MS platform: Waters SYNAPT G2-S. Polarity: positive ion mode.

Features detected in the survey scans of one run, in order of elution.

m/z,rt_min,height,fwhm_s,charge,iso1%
137.956,4.88,5.3e2,1,-,-
217.093,4.92,2.1e3,29,-,-
98.956,5.10,8.7e2,16,-,-
158.953,5.11,6.0e2,8,-,-
167.908,5.13,5.8e2,2,-,-
219.042,5.16,7.6e2,9,-,-
157.075,5.19,1.1e3,31,-,-
218.916,5.20,5.6e2,4,1,23
261.116,5.34,8.6e2,16,-,-
280.081,5.35,6.3e2,15,-,-
104.003,5.46,6.4e2,5,-,-
280.081,5.50,7.3e2,3,-,-
139.980,5.51,5.6e2,7,-,-
191.930,5.52,5.7e2,6,-,-
236.925,5.54,5.2e2,5,-,-
158.088,5.58,6.6e2,10,-,-
208.932,5.68,6.3e2,7,-,-
156.954,5.75,5.2e2,7,-,-
195.901,5.77,1.3e3,28,-,-
280.081,5.97,7.2e2,15,-,-
102.008,6.01,5.8e2,11,-,-
141.951,6.12,1.0e3,22,-,-
190.923,6.16,1.6e3,86,-,-
213.098,6.35,1.2e3,25,-,-
277.080,6.43,5.8e2,6,-,-
215.114,6.46,7.5e3,24,-,-
216.117,6.52,9.6e2,18,-,-
191.929,6.57,5.8e2,16,-,-
117.928,6.59,9.6e2,20,-,-
130.959,6.62,1.8e3,126,-,-
112.950,6.75,2.0e3,115,-,-
89.935,6.82,1.3e3,93,-,-
167.908,6.82,5.6e2,25,-,-
158.953,6.85,8.2e2,28,-,-
640.322,6.85,5.4e2,9,-,-
640.122,6.87,7.2e2,4,-,-
141.951,6.89,8.2e2,39,-,-
98.956,6.94,1.1e3,73,-,-
84.955,6.97,1.1e3,91,-,-
280.080,7.00,6.9e2,11,-,-
